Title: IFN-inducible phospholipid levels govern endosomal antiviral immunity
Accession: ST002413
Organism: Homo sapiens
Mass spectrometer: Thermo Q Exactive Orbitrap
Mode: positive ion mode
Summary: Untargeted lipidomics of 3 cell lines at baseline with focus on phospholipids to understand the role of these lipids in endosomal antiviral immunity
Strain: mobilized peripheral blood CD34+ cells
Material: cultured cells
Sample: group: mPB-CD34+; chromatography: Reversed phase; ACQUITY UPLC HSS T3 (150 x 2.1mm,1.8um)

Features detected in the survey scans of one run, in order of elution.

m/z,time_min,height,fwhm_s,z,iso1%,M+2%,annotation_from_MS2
272.2586,3.69,1.5e5,4,1,18,-,
240.2323,3.72,1.7e5,4,1,16,-,
343.2958,3.73,6.5e5,4,1,19,2,
383.2687,3.76,2.8e6,4,1,18,-,
455.3877,3.76,9.9e5,4,1,26,-,
441.3721,3.76,8.5e5,4,1,23,-,
412.3203,3.76,8.0e5,4,-,-,-,
311.1264,3.76,5.3e5,5,1,14,-,
426.3358,3.76,4.4e5,2,-,-,-,
469.4036,3.76,3.6e5,4,-,-,-,
471.3832,3.76,1.8e5,2,-,-,-,
599.2637,3.76,1.3e5,2,-,-,-,
485.3985,3.76,1.3e5,2,-,-,-,
169.1701,3.78,1.0e6,22,-,-,-,
170.1541,3.78,3.7e5,22,-,-,-,
354.2853,3.79,2.4e5,212,1,20,-,C17H40NO6+
169.1701,3.88,1.0e6,5,-,-,-,
445.2467,3.88,1.1e5,5,1,24,-,
301.2851,4.06,2.2e6,5,1,18,2,
240.2323,4.06,2.8e5,5,1,15,-,
460.2942,4.46,1.0e5,4,-,-,-,
274.2742,4.61,1.2e5,56,1,17,-,
169.1701,4.79,1.3e6,60,-,-,-,
304.2999,4.83,7.2e6,9,1,23,2,C21H38N [M]+
300.2899,4.91,1.1e5,5,1,19,-,C18H38NO2+
169.1700,4.94,1.2e6,16,-,-,-,
170.1541,4.94,4.2e5,84,-,-,-,
279.1592,4.95,4.4e5,11,1,17,-,
149.0235,4.95,3.8e5,11,1,9,-,
371.3269,4.95,2.7e5,4,1,22,-,
209.0810,4.95,1.4e5,11,1,12,-,
267.1721,5.00,1.2e5,22,1,13,-,
478.3219,5.03,1.6e5,8,1,36,-,
854.5835,5.04,1.3e5,24,1,44,15,
810.5572,5.07,2.2e5,22,1,45,15,C41H80NO14+
766.5310,5.12,2.9e5,26,1,43,-,
722.5048,5.19,4.0e5,24,1,41,10,
645.4109,5.25,4.5e5,5,1,38,10,C36H57N2O8+
604.3844,5.25,1.6e5,4,1,34,-,
609.3398,5.25,1.3e5,4,1,42,-,
169.1700,5.28,1.1e6,26,-,-,-,
678.4787,5.28,4.7e5,23,1,37,-,
347.3633,5.31,1.2e5,46,-,-,-,
230.2480,5.31,7.3e5,44,1,15,-,
329.3163,5.31,6.2e5,6,1,21,3,
634.4525,5.34,5.6e5,22,1,37,9,Nonoxynol-9; C33H60O10 [M+NH4]+
590.4263,5.43,5.8e5,23,1,34,7,
546.4002,5.50,5.0e5,23,1,31,6,
503.3773,5.56,1.3e5,23,-,-,-,
502.3739,5.61,4.0e5,23,-,-,-,C27H52NO7+
666.4340,5.62,1.9e5,5,1,38,8,
169.1700,5.65,1.1e6,5,-,-,-,
458.3476,5.70,2.6e5,22,1,29,6,
499.3743,5.71,1.3e5,22,1,29,5,C27H51N2O6+
414.3214,5.77,1.2e5,22,-,-,-,C23H44NO5+
600.4682,5.77,1.1e5,22,1,36,-,C30H66NO10+
502.2931,5.77,1.0e5,5,1,34,-,
169.1700,5.80,1.1e6,7,-,-,-,
455.3481,5.82,1.4e5,23,1,28,5,
556.4421,5.85,1.5e5,20,1,30,-,
332.3312,5.95,1.9e6,9,1,26,3,C23H42N [M]+
512.4161,5.95,1.8e5,20,1,29,-,
209.2013,6.01,2.8e5,84,-,-,-,
169.1700,6.01,1.2e6,27,-,-,-,
468.3898,6.04,1.7e5,21,1,28,-,
658.5101,6.04,1.5e5,13,1,39,9,
197.2013,6.07,2.5e6,119,1,13,-,
614.4839,6.10,2.1e5,11,1,35,8,
496.3399,6.13,2.8e5,4,1,26,-,LPC 16:0; C24H50NO7P [M+H]+
424.3633,6.13,1.3e5,20,1,22,-,
570.4578,6.22,2.7e5,11,1,35,6,
170.1540,6.23,4.3e5,64,-,-,-,
153.1388,6.23,4.3e5,221,-,-,-,C9H17N2+
169.1700,6.31,1.2e6,16,-,-,-,
526.4317,6.31,3.6e5,11,1,31,-,C27H60NO8+
522.3558,6.34,1.8e5,4,1,30,-,LPC 18:1; C26H52NO7P [M+H]+
326.3782,6.38,2.5e5,10,1,23,-,
482.4053,6.40,3.8e5,12,1,27,-,
428.3848,6.44,1.1e5,10,1,30,-,
438.3789,6.52,2.4e5,13,1,24,4,
410.3741,6.55,1.6e5,9,1,24,-,
628.4993,6.56,1.7e5,9,1,33,7,
584.4733,6.65,2.1e5,9,1,35,7,
540.4472,6.74,2.8e5,9,1,28,5,
258.2792,6.77,1.8e5,49,-,-,-,
496.4209,6.86,3.1e5,9,1,28,6,
146.1540,6.92,4.5e5,200,-,-,-,C8H20NO+
452.3946,6.95,2.0e5,11,1,29,5,
360.3624,6.95,1.8e5,13,1,27,-,
654.3320,6.95,1.0e5,4,-,-,-,
169.1700,7.13,1.2e6,38,-,-,-,
146.1540,7.13,4.6e5,7,-,-,-,C8H20NO+
153.1387,7.16,4.7e5,71,-,-,-,C9H17N2+
412.3898,7.23,1.7e5,11,1,28,-,
444.3796,7.59,9.5e5,5,1,28,4,
228.1959,7.59,2.9e5,5,1,13,-,
408.3084,7.59,1.6e5,5,1,23,-,
444.3795,7.83,9.8e5,5,1,26,4,
228.1959,7.83,3.0e5,5,1,12,-,
408.3082,7.83,1.5e5,5,1,24,-,
